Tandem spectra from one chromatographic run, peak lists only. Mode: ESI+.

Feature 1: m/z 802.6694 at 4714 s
peak_list <- data.frame(mz = c(183.9646, 784.6656),
  height = c(100, 7))

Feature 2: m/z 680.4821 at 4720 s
peak_list <- data.frame(mz = c(245.0620, 282.2653, 317.2762, 410.1955, 441.4523, 442.0889, 451.5210, 534.5292, 542.5389, 545.8172, 569.0891, 616.4584, 617.6568, 620.2618, 622.4929, 624.4545, 632.8972, 637.1292, 662.4067, 663.5684, 664.4042, 670.9609),
  height = c(10, 15, 17, 18, 23, 16, 9, 23, 10, 10, 19, 20, 19, 49, 14, 100, 13, 10, 87, 29, 16, 42))

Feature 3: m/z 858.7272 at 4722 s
peak_list <- data.frame(mz = c(183.9625, 185.0461, 840.5444, 841.4939),
  height = c(100, 10, 8, 8))

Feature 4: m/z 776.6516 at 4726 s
peak_list <- data.frame(mz = c(184.0111, 185.0547, 392.4140, 591.5159, 733.6349, 758.6984, 759.6451),
  height = c(100, 7, 4, 8, 12, 20, 11))

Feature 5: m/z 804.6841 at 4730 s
peak_list <- data.frame(mz = c(183.9645, 786.5146, 787.6094),
  height = c(100, 5, 5))

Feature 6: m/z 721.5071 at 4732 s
peak_list <- data.frame(mz = c(184.0138, 185.1947, 397.3000, 493.3357, 498.5783, 510.6210, 523.4231, 533.3729, 580.5909, 589.6229, 594.5578, 595.5417, 641.5396, 661.5217, 662.6519, 663.5348, 676.7577, 679.7144, 685.5012, 702.8872, 703.7496, 704.5770),
  height = c(100, 11, 8, 5, 5, 5, 5, 6, 5, 5, 7, 12, 7, 21, 4, 4, 4, 6, 9, 33, 15, 8))

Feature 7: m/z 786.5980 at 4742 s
peak_list <- data.frame(mz = c(183.9795, 726.6670, 727.5632, 729.0217, 768.4559, 769.3821),
  height = c(100, 5, 7, 4, 14, 14))

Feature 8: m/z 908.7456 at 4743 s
peak_list <- data.frame(mz = c(184.0340, 431.2992, 579.5562, 607.6697, 625.6074, 626.5697, 627.6199, 723.7302, 725.4949, 810.8641, 848.6815, 849.6812, 850.6650, 890.3213, 891.4147),
  height = c(20, 5, 5, 7, 12, 8, 10, 6, 8, 4, 13, 100, 5, 4, 15))

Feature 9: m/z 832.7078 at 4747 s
peak_list <- data.frame(mz = c(183.9625, 184.9889, 185.9686, 355.0868, 691.9736, 814.5562, 815.3971),
  height = c(100, 23, 6, 10, 7, 12, 4))

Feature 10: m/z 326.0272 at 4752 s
peak_list <- data.frame(mz = c(222.9936, 223.9780, 224.9787, 266.0056, 266.9891),
  height = c(4, 8, 47, 39, 100))

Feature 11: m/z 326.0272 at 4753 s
peak_list <- data.frame(mz = c(265.0866, 265.9798, 266.9440, 307.2902, 308.2455),
  height = c(6, 100, 37, 4, 11))

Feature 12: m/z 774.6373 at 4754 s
peak_list <- data.frame(mz = c(183.9881, 731.5623, 757.7205),
  height = c(100, 7, 4))

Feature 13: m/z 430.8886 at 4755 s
peak_list <- data.frame(mz = c(208.8607, 210.9531, 318.8927, 320.8607, 413.1721),
  height = c(9, 5, 51, 100, 5))

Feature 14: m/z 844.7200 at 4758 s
peak_list <- data.frame(mz = c(183.9725, 464.4361, 659.6262, 661.7313, 785.6041, 786.5436, 826.6508, 827.4086),
  height = c(100, 6, 10, 5, 11, 5, 15, 7))

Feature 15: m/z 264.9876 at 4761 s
peak_list <- data.frame(mz = c(221.9924, 222.9764, 223.9780, 224.9786, 264.9868),
  height = c(8, 100, 53, 17, 55))

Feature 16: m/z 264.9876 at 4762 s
peak_list <- data.frame(mz = c(123.0734, 125.0485, 137.1107, 151.1117, 153.1487, 177.1955, 181.0587, 201.0137, 202.9987, 204.0807, 205.1971, 207.1034, 219.2238, 222.2435, 229.2527, 237.2615, 246.1802, 247.1618, 248.1545),
  height = c(7, 5, 6, 5, 9, 9, 17, 13, 4, 7, 31, 10, 5, 10, 9, 9, 34, 100, 10))

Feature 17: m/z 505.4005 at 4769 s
peak_list <- data.frame(mz = c(179.1595, 282.9329, 370.8582, 378.1664, 445.0985, 446.0156, 447.1875, 459.4175, 462.3695, 473.2248, 475.4910, 477.3089, 487.3741, 488.3925, 496.1663, 496.8526),
  height = c(6, 5, 6, 5, 36, 14, 11, 4, 6, 5, 5, 8, 100, 39, 19, 11))

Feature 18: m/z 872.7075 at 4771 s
peak_list <- data.frame(mz = c(183.9699, 464.4832, 575.6006, 599.5964, 687.7472, 813.5765, 837.8787, 854.3424, 855.0566, 855.8134),
  height = c(100, 5, 11, 8, 21, 8, 6, 14, 18, 19))

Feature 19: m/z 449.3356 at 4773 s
peak_list <- data.frame(mz = c(141.1805, 142.1341, 264.9791, 289.1538, 290.2719, 291.1580, 308.2445, 351.1511, 361.3153, 363.7437, 388.4733, 389.2115, 390.2065, 391.0597, 405.6519, 407.3180, 413.2484, 414.1284, 431.3056, 432.2144, 432.9851, 441.0385),
  height = c(16, 9, 5, 7, 15, 30, 12, 7, 6, 6, 6, 38, 15, 28, 15, 5, 11, 5, 100, 29, 5, 6))

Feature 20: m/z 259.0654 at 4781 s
peak_list <- data.frame(mz = c(90.1010, 150.9910, 156.9793, 162.1425, 163.0684, 175.1078, 177.1990, 178.9873, 181.1528, 182.1270, 198.1847, 199.1664, 199.9812, 201.2496, 203.1436, 215.1276, 217.2056, 227.1215, 228.9928, 230.2872, 240.8795, 242.1497),
  height = c(16, 6, 12, 12, 8, 23, 5, 10, 13, 14, 15, 71, 23, 23, 38, 7, 70, 17, 5, 22, 100, 24))

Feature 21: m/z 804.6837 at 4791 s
peak_list <- data.frame(mz = c(183.9673, 786.6868),
  height = c(100, 5))

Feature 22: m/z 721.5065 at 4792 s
peak_list <- data.frame(mz = c(184.0839, 185.0580, 454.2798, 492.4335, 493.3761, 501.3502, 594.4113, 595.3970, 600.5487, 646.8219, 661.3599, 663.1705, 663.8497, 664.6144, 665.4806, 677.6365, 678.6946, 693.2181, 703.1862, 704.3054, 705.9994, 712.2527),
  height = c(100, 8, 7, 5, 10, 7, 17, 14, 5, 10, 13, 7, 8, 9, 6, 10, 6, 6, 27, 13, 9, 6))

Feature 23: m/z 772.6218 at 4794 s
peak_list <- data.frame(mz = c(184.0411, 712.5684, 713.6349, 729.5336, 754.6044),
  height = c(100, 4, 9, 10, 15))

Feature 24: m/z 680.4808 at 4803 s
peak_list <- data.frame(mz = c(223.7716, 325.2696, 442.3463, 492.4113, 506.2757, 508.2711, 510.5988, 512.5513, 584.2644, 588.8716, 601.3090, 603.5175, 622.2840, 623.6458, 624.5175, 634.7027, 636.3737, 643.8895, 648.4185, 661.8362, 662.7869, 663.5242),
  height = c(17, 18, 17, 25, 24, 24, 17, 18, 25, 36, 19, 17, 34, 29, 67, 56, 31, 18, 15, 66, 100, 32))

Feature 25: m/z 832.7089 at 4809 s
peak_list <- data.frame(mz = c(184.0168, 185.0462, 186.0859, 355.0194, 745.6337, 814.4513, 815.1454),
  height = c(100, 21, 6, 8, 4, 6, 6))

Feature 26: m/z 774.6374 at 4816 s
peak_list <- data.frame(mz = c(183.9858, 731.5165, 756.6379, 757.6365),
  height = c(100, 21, 12, 5))

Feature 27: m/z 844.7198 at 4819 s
peak_list <- data.frame(mz = c(183.9889, 185.1884, 659.7262, 720.8497, 784.6631, 785.7483, 826.7214, 827.8081),
  height = c(100, 4, 14, 4, 7, 18, 32, 6))

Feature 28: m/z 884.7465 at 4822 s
peak_list <- data.frame(mz = c(183.9855, 824.6599, 866.7325, 867.6125),
  height = c(100, 8, 7, 6))

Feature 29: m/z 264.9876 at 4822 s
peak_list <- data.frame(mz = c(221.9925, 222.9765, 223.9781, 224.9788, 264.9869),
  height = c(8, 100, 53, 18, 53))

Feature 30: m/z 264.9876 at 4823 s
peak_list <- data.frame(mz = c(129.1111, 137.1472, 139.0309, 151.1544, 167.0709, 177.1042, 181.0362, 185.1714, 191.1282, 195.1791, 205.0061, 206.0737, 207.0560, 209.0468, 218.1074, 223.1274, 235.2449, 236.1883, 237.1062, 246.0266, 247.2569, 248.1351),
  height = c(6, 8, 6, 16, 11, 8, 12, 11, 19, 7, 43, 14, 27, 13, 14, 12, 9, 6, 23, 21, 100, 22))

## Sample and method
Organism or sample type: Homo sapiens
Mass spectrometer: LTQ Orbitrap Velos
Study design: Human Calu-3 lung cells were infected with pandemic H1N1 influenza virus (Cal04) or mock-infected, and lipids were profiled over a time course. Five biological replicates per condition and time point were collected.
Preparation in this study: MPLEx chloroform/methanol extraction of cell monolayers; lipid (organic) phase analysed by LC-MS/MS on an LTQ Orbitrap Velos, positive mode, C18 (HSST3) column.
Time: 24 h
Method: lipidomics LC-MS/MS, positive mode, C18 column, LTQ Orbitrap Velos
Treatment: mock infection
Strain: Calu-3
Material: cultured lung cells, lipid extract
Extract: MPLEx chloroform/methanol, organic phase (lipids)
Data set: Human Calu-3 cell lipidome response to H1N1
